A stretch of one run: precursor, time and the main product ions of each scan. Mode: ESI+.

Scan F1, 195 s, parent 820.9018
#Ion m/z, rel_int
169.095, 23
186.074, 23
203.098, 23
213.082, 21
241.079, 23
258.147, 20
259.094, 23
276.152, 22
282.145, 21
284.128, 23
324.121, 25
326.172, 23
342.128, 100
360.136, 22
362.191, 20
399.177, 38
413.165, 90
472.276, 66
473.275, 20
596.812, 19
606.313, 20
640.362, 34

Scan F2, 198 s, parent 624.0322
#Ion m/z, rel_int
269.935, 1
331.952, 2
351.958, 1
393.969, 4
413.977, 2
415.970, 2
455.986, 2
475.992, 2
477.987, 4
540.005, 12
541.008, 1
558.015, 4
622.029, 100
624.034, 2

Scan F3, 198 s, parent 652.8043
#Ion m/z, rel_int
129.101, 100
136.075, 24
147.076, 30
152.053, 39
169.094, 21
173.090, 37
183.146, 26
187.140, 30
195.108, 21
213.081, 26
215.139, 21
216.136, 30
217.080, 32
226.116, 22
240.135, 31
249.096, 27
276.153, 41
313.190, 22
341.175, 23
361.188, 31
531.271, 25
544.199, 21

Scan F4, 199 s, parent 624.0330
#Ion m/z, rel_int
289.941, 1
331.951, 2
351.958, 1
353.953, 1
393.969, 3
413.976, 2
415.972, 2
455.987, 3
457.981, 1
475.993, 3
477.987, 6
540.004, 12
541.007, 2
558.015, 4
622.029, 100
624.033, 2

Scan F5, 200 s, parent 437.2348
#Ion m/z, rel_int
110.070, 20
114.093, 11
120.081, 8
129.102, 26
130.102, 12
136.072, 13
147.041, 8
147.113, 14
152.055, 9
165.054, 9
181.061, 10
185.098, 8
187.109, 10
205.094, 9
216.063, 8
220.106, 9
226.152, 11
227.153, 9
235.153, 11
240.131, 8
242.189, 8
437.233, 100

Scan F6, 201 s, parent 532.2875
#Ion m/z, rel_int
104.052, 24
120.080, 14
129.101, 19
136.072, 17
157.094, 15
158.091, 16
159.090, 12
167.079, 15
169.130, 16
175.067, 14
175.117, 36
183.109, 12
201.121, 13
213.088, 17
217.137, 15
226.152, 14
230.110, 14
245.092, 14
271.174, 32
302.135, 13
402.217, 16
532.289, 100

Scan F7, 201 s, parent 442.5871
#Ion m/z, rel_int
110.071, 45
120.079, 43
127.089, 36
129.101, 97
130.105, 30
136.073, 50
141.098, 39
143.042, 33
143.116, 49
155.080, 30
157.132, 38
169.095, 53
175.120, 100
185.054, 39
186.121, 32
201.123, 33
215.138, 30
226.114, 34
226.153, 36
268.190, 65
298.138, 75
439.260, 32

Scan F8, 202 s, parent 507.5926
#Ion m/z, rel_int
102.055, 43
129.102, 77
136.072, 33
144.068, 27
155.080, 47
158.091, 39
159.075, 100
173.091, 78
173.127, 26
175.117, 38
181.061, 25
187.068, 34
189.083, 26
199.069, 32
200.138, 33
201.085, 69
201.120, 55
215.137, 35
233.129, 25
259.139, 31
316.113, 30
331.195, 28

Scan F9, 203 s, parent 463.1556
#Ion m/z, rel_int
110.070, 13
127.086, 7
129.100, 18
141.104, 6
152.056, 8
159.079, 6
168.110, 8
171.061, 7
175.115, 6
187.108, 8
198.036, 11
201.124, 11
212.052, 19
214.033, 100
215.035, 12
226.067, 13
226.123, 7
239.076, 16
250.128, 20
251.103, 14
256.077, 30
463.152, 10

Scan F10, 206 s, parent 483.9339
#Ion m/z, rel_int
102.052, 22
110.069, 76
120.079, 88
129.101, 100
130.103, 20
147.110, 24
156.075, 74
157.095, 29
171.146, 92
186.086, 44
186.122, 74
199.069, 24
199.144, 26
209.099, 28
217.081, 42
228.132, 20
266.158, 38
283.177, 27
317.217, 23
319.135, 28
481.257, 47
482.264, 48

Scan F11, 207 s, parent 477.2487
#Ion m/z, rel_int
110.071, 34
120.079, 32
129.101, 49
136.074, 18
156.009, 13
159.094, 12
169.133, 10
175.115, 29
183.112, 17
186.088, 11
200.137, 11
201.120, 19
209.091, 11
214.031, 100
215.035, 15
227.107, 10
240.132, 11
241.130, 11
252.131, 10
256.077, 16
283.138, 11
339.123, 12

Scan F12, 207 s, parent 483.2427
#Ion m/z, rel_int
110.069, 19
113.068, 14
120.079, 100
129.064, 12
129.101, 94
141.100, 13
154.047, 16
155.079, 25
171.147, 12
181.059, 25
186.121, 55
217.080, 44
240.101, 15
245.074, 15
260.196, 23
268.140, 20
283.174, 37
285.165, 18
301.188, 16
317.217, 26
414.269, 27
481.258, 41

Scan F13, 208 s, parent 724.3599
#Ion m/z, rel_int
110.072, 33
120.081, 21
127.085, 23
129.102, 83
155.079, 21
171.111, 25
186.123, 64
217.079, 24
260.195, 46
261.202, 17
266.149, 17
283.175, 100
317.212, 29
393.668, 18
396.259, 19
414.268, 71
415.281, 19
426.721, 21
435.188, 23
529.233, 17
721.423, 24
724.360, 93

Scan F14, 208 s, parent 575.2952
#Ion m/z, rel_int
110.071, 56
120.080, 41
129.100, 100
136.073, 42
156.010, 91
157.011, 33
173.126, 45
175.118, 35
183.146, 33
189.086, 34
197.128, 34
200.071, 30
217.080, 44
223.104, 56
226.153, 33
240.129, 31
251.102, 32
285.018, 29
287.017, 40
288.022, 30
312.160, 29
503.294, 34

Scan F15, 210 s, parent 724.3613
#Ion m/z, rel_int
110.070, 18
120.080, 38
129.100, 100
136.075, 24
147.080, 19
156.074, 17
185.090, 14
186.122, 36
212.099, 15
226.117, 26
231.098, 17
240.131, 18
244.128, 14
260.195, 75
283.175, 70
301.187, 15
316.181, 16
414.270, 59
415.273, 19
715.347, 18
721.434, 23
724.365, 57

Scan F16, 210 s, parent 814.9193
#Ion m/z, rel_int
129.100, 35
171.078, 42
171.111, 38
201.123, 37
213.085, 70
226.153, 54
240.131, 34
284.124, 100
286.138, 68
296.175, 37
325.222, 37
337.151, 34
340.202, 34
355.159, 91
438.192, 51
456.209, 54
471.331, 70
578.307, 48
642.388, 57
643.398, 40
773.431, 50
814.923, 90

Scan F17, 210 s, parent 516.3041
#Ion m/z, rel_int
112.085, 7
115.083, 4
120.078, 4
129.099, 10
136.070, 4
158.088, 6
173.123, 7
175.115, 12
201.117, 8
215.135, 8
225.118, 19
243.128, 6
253.160, 15
257.156, 31
271.171, 11
274.182, 4
371.233, 6
399.225, 15
400.232, 4
417.237, 93
418.239, 19
516.305, 100

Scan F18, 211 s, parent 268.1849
#Ion m/z, rel_int
86.948, 12
105.066, 12
105.078, 13
116.056, 12
120.078, 15
121.060, 25
131.047, 40
131.081, 27
133.061, 100
144.052, 14
147.998, 14
148.072, 16
159.076, 35
165.087, 27
176.101, 15
177.082, 15
191.101, 45
218.148, 15
225.146, 13
226.144, 15
247.061, 12
268.184, 85

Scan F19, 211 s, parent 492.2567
#Ion m/z, rel_int
102.052, 15
129.098, 67
136.072, 15
141.099, 15
147.109, 25
157.058, 26
171.071, 15
175.071, 12
175.113, 18
187.103, 14
189.081, 13
197.123, 13
213.082, 15
226.148, 12
244.160, 70
290.088, 21
302.129, 13
317.062, 100
318.066, 12
319.059, 26
396.215, 13
414.226, 16

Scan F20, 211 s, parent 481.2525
#Ion m/z, rel_int
110.067, 16
120.077, 49
121.081, 11
129.099, 100
155.078, 10
159.082, 10
181.054, 12
186.119, 38
199.065, 11
201.120, 10
215.033, 14
217.077, 26
240.093, 13
244.161, 10
251.109, 15
260.191, 16
268.133, 13
283.168, 36
317.213, 17
414.264, 39
415.261, 19
481.252, 49

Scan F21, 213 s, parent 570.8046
#Ion m/z, rel_int
92.048, 2
108.044, 10
120.080, 1
129.102, 6
130.017, 3
130.105, 2
136.075, 1
156.011, 100
157.014, 6
158.008, 4
213.088, 2
215.141, 1
226.118, 1
240.134, 2
243.130, 1
244.128, 1
275.207, 2
285.020, 72
286.022, 11
287.017, 27
288.019, 3
289.015, 1

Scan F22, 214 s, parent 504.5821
#Ion m/z, rel_int
102.053, 12
104.053, 10
129.100, 100
130.101, 11
136.074, 20
155.081, 7
171.074, 22
199.069, 9
201.121, 12
213.085, 10
217.077, 11
219.078, 20
227.063, 12
230.148, 15
233.093, 8
245.076, 22
250.115, 13
310.174, 19
341.182, 7
344.124, 7
359.192, 8
424.213, 9

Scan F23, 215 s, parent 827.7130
#Ion m/z, rel_int
106.043, 6
129.095, 100
130.097, 8
183.139, 9
185.081, 7
187.061, 7
209.080, 7
213.075, 22
216.121, 9
217.069, 9
226.106, 27
227.108, 6
240.121, 20
244.116, 18
258.093, 7
258.130, 6
313.169, 14
344.109, 8
355.141, 7
415.141, 7
442.206, 6
544.178, 6

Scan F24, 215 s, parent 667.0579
#Ion m/z, rel_int
129.095, 94
143.109, 30
159.067, 22
171.066, 14
171.102, 15
187.060, 28
189.076, 28
199.060, 23
213.075, 16
215.091, 19
215.126, 18
217.069, 21
226.105, 19
227.054, 100
240.121, 26
245.062, 47
258.093, 22
286.087, 23
288.102, 23
316.097, 77
317.099, 17
387.130, 27

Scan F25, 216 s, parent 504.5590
#Ion m/z, rel_int
102.047, 17
104.047, 14
110.063, 27
120.075, 23
127.079, 15
129.057, 13
129.095, 100
136.068, 31
156.093, 14
157.050, 16
171.065, 15
175.110, 14
181.046, 16
185.082, 13
187.095, 20
187.133, 15
201.110, 23
219.067, 14
226.108, 13
230.135, 22
378.189, 13
424.188, 15

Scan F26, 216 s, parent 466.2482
#Ion m/z, rel_int
102.049, 16
110.065, 26
120.073, 25
127.079, 22
129.095, 100
141.093, 15
155.074, 18
156.092, 14
159.082, 14
175.075, 16
183.101, 21
185.081, 12
187.094, 22
201.111, 85
213.076, 17
218.101, 13
226.108, 23
226.143, 38
235.094, 17
258.141, 15
283.159, 15
315.147, 23

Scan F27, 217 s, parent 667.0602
#Ion m/z, rel_int
129.095, 99
143.110, 40
144.057, 24
159.068, 34
187.061, 36
187.098, 15
189.076, 29
199.060, 20
213.075, 16
215.091, 20
215.128, 18
217.070, 38
226.105, 16
227.054, 100
228.057, 15
240.121, 28
245.064, 38
258.094, 33
286.088, 31
288.103, 34
316.097, 96
387.131, 33

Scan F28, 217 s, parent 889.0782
#Ion m/z, rel_int
112.034, 4
129.094, 7
159.068, 4
187.061, 9
217.071, 5
226.105, 5
227.054, 34
245.063, 25
247.116, 5
258.094, 6
286.086, 7
286.123, 5
288.102, 26
298.088, 6
316.096, 100
317.100, 15
318.099, 5
387.131, 61
388.135, 14
486.192, 11
603.305, 5
889.089, 6

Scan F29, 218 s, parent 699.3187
#Ion m/z, rel_int
120.075, 22
129.094, 71
143.108, 29
159.068, 21
171.067, 20
175.108, 18
187.061, 23
189.075, 41
199.063, 23
215.093, 22
217.071, 21
227.054, 71
245.064, 51
245.110, 18
258.092, 35
259.078, 34
286.087, 27
288.103, 45
316.096, 100
387.132, 28
409.196, 23
697.264, 73

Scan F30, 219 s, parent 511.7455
#Ion m/z, rel_int
102.051, 16
110.068, 26
115.084, 10
116.069, 12
120.077, 15
129.098, 27
132.076, 14
136.072, 46
152.051, 10
157.129, 11
159.087, 100
160.090, 16
170.056, 11
175.113, 42
187.078, 13
201.082, 18
215.132, 12
227.095, 10
287.127, 10
304.156, 20
417.235, 20
488.268, 31

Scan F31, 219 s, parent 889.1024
#Ion m/z, rel_int
92.047, 17
110.069, 24
129.101, 51
171.069, 19
171.110, 28
213.077, 18
214.079, 19
227.062, 39
227.099, 18
245.068, 63
254.099, 17
258.104, 27
270.097, 23
287.012, 20
288.109, 76
316.106, 100
317.104, 35
387.142, 90
388.144, 17
503.229, 18
586.233, 17
876.432, 17

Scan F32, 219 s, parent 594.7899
#Ion m/z, rel_int
120.079, 20
127.084, 14
129.098, 100
130.063, 14
130.100, 13
136.071, 20
159.086, 30
167.112, 20
169.126, 13
173.123, 18
175.108, 20
183.143, 19
213.082, 41
217.074, 17
226.113, 16
226.147, 16
231.093, 13
243.132, 18
244.158, 22
258.139, 19
260.132, 19
479.724, 15

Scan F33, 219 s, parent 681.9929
#Ion m/z, rel_int
110.067, 36
115.084, 21
129.099, 98
132.077, 27
136.071, 33
159.086, 100
170.052, 31
175.113, 28
185.086, 25
186.119, 36
187.079, 22
199.102, 21
213.081, 25
215.133, 32
226.116, 28
240.127, 38
243.130, 22
268.153, 22
285.018, 20
313.178, 27
372.201, 25
622.018, 22

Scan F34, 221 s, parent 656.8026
#Ion m/z, rel_int
111.054, 61
120.081, 27
129.101, 67
173.095, 25
175.117, 34
185.090, 27
190.088, 26
200.137, 26
201.083, 33
201.120, 32
208.068, 100
209.090, 32
212.104, 32
213.088, 34
214.119, 32
269.124, 33
274.115, 27
292.116, 25
319.141, 35
522.263, 47
580.297, 26
624.805, 32

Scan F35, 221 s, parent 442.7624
#Ion m/z, rel_int
110.070, 100
119.047, 10
120.079, 37
122.071, 10
129.101, 27
136.074, 55
150.064, 9
166.060, 14
167.090, 17
174.090, 14
178.059, 10
195.085, 28
197.099, 15
204.133, 10
207.121, 12
212.116, 12
235.116, 21
237.122, 22
252.104, 9
257.138, 10
282.118, 10
400.160, 9

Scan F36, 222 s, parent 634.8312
#Ion m/z, rel_int
102.053, 25
129.101, 100
136.074, 20
143.118, 29
144.065, 22
159.079, 21
187.067, 55
187.106, 25
189.085, 21
199.070, 23
209.090, 21
215.099, 24
226.117, 21
227.062, 39
231.099, 21
240.130, 39
244.129, 20
245.077, 27
258.103, 28
286.102, 22
327.165, 20
487.256, 20

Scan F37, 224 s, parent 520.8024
#Ion m/z, rel_int
110.068, 14
120.080, 15
127.085, 100
129.101, 37
136.072, 20
155.080, 77
169.132, 65
170.132, 15
197.126, 27
201.123, 15
217.080, 33
230.148, 20
248.158, 25
266.145, 19
284.160, 23
323.207, 17
329.111, 14
330.163, 43
361.244, 18
385.206, 16
395.191, 14
413.199, 44

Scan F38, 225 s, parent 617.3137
#Ion m/z, rel_int
110.068, 10
129.101, 33
132.099, 12
143.080, 22
185.053, 10
185.127, 17
201.122, 16
203.065, 23
203.137, 17
229.119, 10
231.060, 62
232.062, 10
257.076, 10
274.176, 12
316.150, 31
344.143, 100
345.147, 15
373.134, 15
415.181, 52
416.185, 13
486.218, 16
540.003, 16

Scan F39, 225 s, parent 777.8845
#Ion m/z, rel_int
129.102, 21
133.060, 42
143.117, 17
171.110, 13
187.070, 23
187.106, 13
189.085, 13
199.071, 13
201.084, 16
215.101, 16
217.081, 14
227.065, 96
228.067, 11
244.091, 22
245.076, 32
258.106, 19
262.104, 11
286.101, 12
288.118, 28
316.113, 100
317.114, 21
387.150, 50

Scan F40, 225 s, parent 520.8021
#Ion m/z, rel_int
110.070, 34
120.079, 17
127.085, 100
129.101, 55
130.067, 18
147.112, 21
155.080, 67
156.080, 25
169.132, 47
173.126, 20
187.108, 22
197.128, 31
201.120, 24
203.096, 20
217.079, 39
226.161, 19
244.165, 18
248.158, 41
252.133, 19
284.161, 26
395.190, 29
413.199, 46

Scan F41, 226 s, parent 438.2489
#Ion m/z, rel_int
110.069, 81
120.078, 41
127.086, 19
129.101, 100
130.084, 21
141.065, 28
143.115, 33
155.079, 23
171.111, 35
171.147, 35
173.124, 23
183.110, 19
185.092, 37
186.085, 27
187.067, 25
209.100, 22
244.128, 20
258.106, 30
266.159, 53
286.140, 31
299.168, 19
362.179, 21

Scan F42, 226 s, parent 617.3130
#Ion m/z, rel_int
120.080, 24
129.101, 100
143.081, 16
159.075, 19
185.126, 15
187.069, 11
203.064, 13
203.136, 12
207.111, 19
209.091, 11
213.086, 27
215.136, 19
226.118, 29
231.059, 47
240.133, 15
244.127, 23
316.149, 17
344.143, 66
345.147, 13
415.181, 30
486.217, 13
569.256, 17

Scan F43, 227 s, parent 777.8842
#Ion m/z, rel_int
110.068, 16
129.101, 31
130.050, 17
133.059, 32
143.116, 21
159.075, 13
171.072, 15
187.069, 26
187.143, 16
199.070, 23
201.084, 22
217.082, 15
227.064, 100
244.090, 26
245.075, 70
258.105, 30
268.092, 18
286.102, 22
288.118, 21
316.111, 85
316.148, 19
387.151, 57

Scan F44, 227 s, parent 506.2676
#Ion m/z, rel_int
110.069, 51
120.080, 37
127.087, 18
129.101, 100
136.074, 27
141.101, 17
153.106, 19
159.089, 27
169.131, 18
171.074, 30
184.115, 23
187.106, 52
201.121, 45
214.088, 22
217.084, 18
219.078, 19
226.119, 32
258.149, 19
287.052, 20
297.149, 19
333.063, 32
449.265, 19

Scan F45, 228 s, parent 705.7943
#Ion m/z, rel_int
102.054, 9
120.079, 24
129.101, 100
130.105, 7
159.075, 7
171.112, 7
185.128, 9
187.142, 7
199.107, 7
207.111, 18
209.092, 9
213.085, 18
215.137, 8
226.118, 22
230.111, 7
230.147, 8
231.096, 7
240.133, 13
244.128, 16
327.202, 8
530.189, 8
569.254, 16

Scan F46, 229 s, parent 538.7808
#Ion m/z, rel_int
102.053, 12
110.071, 16
120.079, 16
129.102, 100
136.073, 18
147.109, 14
152.054, 14
155.080, 35
183.145, 21
184.108, 11
201.122, 14
215.138, 15
216.133, 11
226.115, 25
229.115, 11
229.153, 11
231.098, 12
243.132, 19
268.127, 11
283.184, 12
337.153, 12
486.274, 11

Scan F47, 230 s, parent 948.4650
#Ion m/z, rel_int
129.100, 8
133.057, 10
169.096, 6
187.070, 7
199.070, 4
227.065, 26
228.072, 5
245.075, 27
258.106, 5
286.103, 5
288.117, 17
301.148, 9
304.115, 4
316.112, 100
317.112, 9
369.136, 4
387.150, 58
388.153, 11
486.216, 7
487.215, 5
520.187, 5
814.372, 7

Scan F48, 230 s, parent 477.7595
#Ion m/z, rel_int
97.031, 27
102.054, 34
110.070, 39
120.079, 72
129.101, 81
155.081, 26
169.097, 24
184.104, 24
190.114, 27
199.108, 25
201.122, 100
204.109, 52
227.108, 29
251.112, 42
269.138, 29
277.139, 24
278.143, 30
361.689, 33
362.190, 30
390.185, 30
407.212, 75
413.228, 25

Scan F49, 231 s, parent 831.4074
#Ion m/z, rel_int
129.100, 76
133.058, 23
136.074, 43
143.117, 29
187.104, 27
189.085, 32
201.085, 37
204.096, 37
219.095, 28
227.066, 75
241.081, 27
242.148, 77
245.074, 90
258.105, 32
286.138, 35
313.187, 31
316.112, 100
317.116, 30
387.150, 61
387.194, 25
410.231, 28
545.252, 24

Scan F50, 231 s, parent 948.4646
#Ion m/z, rel_int
129.101, 13
130.049, 6
155.109, 6
167.115, 6
187.072, 6
227.063, 38
245.075, 29
258.107, 24
258.142, 6
286.105, 7
286.144, 7
288.116, 25
298.104, 7
301.149, 21
304.116, 7
316.112, 100
317.114, 18
369.135, 11
372.186, 6
387.149, 62
388.153, 11
486.220, 9

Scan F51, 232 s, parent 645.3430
#Ion m/z, rel_int
102.054, 27
120.082, 18
129.100, 39
136.073, 19
143.081, 24
183.148, 16
185.128, 17
187.066, 21
195.071, 17
201.120, 27
203.138, 25
226.115, 21
231.095, 32
241.081, 17
256.166, 17
258.105, 18
259.092, 100
327.171, 17
372.174, 30
443.208, 15
514.244, 14
597.816, 15

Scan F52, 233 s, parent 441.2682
#Ion m/z, rel_int
110.069, 34
120.079, 31
129.102, 100
136.060, 34
136.076, 36
141.100, 21
155.079, 41
159.113, 25
169.059, 27
173.129, 21
183.112, 21
183.148, 33
187.106, 51
199.104, 24
199.177, 22
201.120, 30
203.062, 22
213.087, 37
226.151, 40
244.163, 65
266.153, 25
369.179, 23

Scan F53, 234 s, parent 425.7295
#Ion m/z, rel_int
110.070, 48
113.068, 23
120.079, 100
127.086, 25
129.101, 70
132.075, 17
147.112, 25
155.079, 21
157.094, 18
158.091, 22
173.130, 22
175.124, 29
177.102, 33
195.114, 25
201.123, 34
212.100, 21
213.087, 18
219.107, 18
224.044, 18
259.150, 19
324.187, 19
351.211, 19

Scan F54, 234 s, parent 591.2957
#Ion m/z, rel_int
110.071, 58
120.079, 53
127.083, 33
129.102, 100
136.074, 43
155.081, 33
158.088, 30
159.087, 54
167.080, 33
173.127, 30
183.150, 50
185.089, 45
187.066, 33
187.109, 64
199.107, 45
201.122, 64
213.088, 29
226.152, 39
249.156, 30
270.102, 38
337.124, 34
520.248, 30

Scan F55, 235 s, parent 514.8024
#Ion m/z, rel_int
110.070, 31
129.101, 100
130.064, 26
136.074, 42
147.076, 35
152.055, 34
155.083, 27
156.076, 27
159.078, 27
169.094, 28
183.115, 46
185.092, 30
185.127, 28
186.121, 25
187.141, 33
197.123, 30
201.123, 37
217.082, 38
226.152, 32
243.133, 25
271.123, 35
375.205, 30

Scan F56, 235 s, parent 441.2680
#Ion m/z, rel_int
102.053, 22
110.070, 63
120.079, 34
127.084, 37
129.101, 100
136.061, 21
142.083, 34
143.115, 28
147.112, 27
155.079, 43
156.100, 32
159.090, 21
167.092, 25
169.095, 30
171.111, 29
187.106, 47
201.121, 69
229.150, 25
235.105, 24
237.131, 21
244.165, 51
299.168, 21

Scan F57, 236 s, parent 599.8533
#Ion m/z, rel_int
110.070, 37
120.079, 98
129.100, 100
136.073, 47
143.117, 66
155.079, 31
157.063, 28
157.098, 34
166.082, 24
169.134, 26
171.113, 73
185.090, 45
199.106, 29
200.135, 25
212.136, 24
213.088, 35
344.180, 25
392.742, 26
441.269, 53
441.763, 37
514.800, 25
599.853, 62

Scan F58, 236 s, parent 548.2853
#Ion m/z, rel_int
110.069, 13
120.079, 41
129.101, 100
141.100, 17
168.111, 13
177.102, 44
183.148, 13
185.093, 17
186.122, 12
187.069, 16
187.107, 38
201.121, 16
213.086, 33
215.102, 30
218.149, 23
226.153, 79
228.135, 14
270.107, 25
315.170, 14
315.201, 56
329.144, 24
372.192, 12

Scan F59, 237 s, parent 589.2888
#Ion m/z, rel_int
110.070, 26
120.080, 25
129.101, 100
155.078, 18
167.082, 14
170.046, 14
175.121, 16
185.091, 25
187.145, 16
201.119, 36
207.111, 26
213.086, 22
214.117, 17
215.135, 23
218.149, 15
226.115, 32
227.105, 16
243.130, 17
244.127, 24
245.130, 14
315.163, 15
327.165, 15

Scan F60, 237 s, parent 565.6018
#Ion m/z, rel_int
110.069, 29
120.079, 35
129.101, 100
130.084, 21
136.075, 95
159.075, 22
183.148, 18
187.072, 17
187.108, 38
187.139, 20
197.127, 26
201.124, 19
211.074, 16
213.084, 33
215.101, 24
215.138, 58
217.133, 18
226.116, 23
226.153, 17
251.102, 25
300.068, 16
315.201, 18

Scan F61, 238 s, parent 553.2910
#Ion m/z, rel_int
110.070, 26
120.079, 81
127.086, 19
129.101, 100
155.082, 28
177.100, 37
181.060, 17
187.106, 56
200.138, 30
201.123, 45
205.102, 21
215.101, 45
218.149, 36
226.154, 54
227.101, 21
231.098, 18
244.161, 19
284.119, 21
315.202, 82
329.143, 37
372.188, 19
542.332, 17

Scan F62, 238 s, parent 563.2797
#Ion m/z, rel_int
110.070, 66
120.080, 20
129.101, 54
136.077, 22
141.063, 20
155.079, 23
159.075, 100
181.107, 21
186.085, 21
187.069, 63
209.102, 36
209.136, 48
215.134, 20
216.096, 40
226.153, 27
237.132, 33
287.134, 31
300.155, 21
308.170, 44
315.200, 37
370.169, 56
441.205, 35

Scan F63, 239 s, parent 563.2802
#Ion m/z, rel_int
110.070, 84
120.079, 38
129.101, 100
130.103, 30
136.075, 41
159.076, 83
169.095, 37
171.075, 40
186.086, 35
187.071, 61
209.102, 97
209.137, 38
215.139, 32
216.097, 78
225.122, 65
226.154, 36
237.134, 57
285.154, 33
300.154, 47
308.171, 40
370.170, 76
441.207, 50

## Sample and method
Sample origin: Homo sapiens
Mass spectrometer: maXis
Material: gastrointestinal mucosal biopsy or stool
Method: aqueous extract, maXis
Dataset: Human dataset
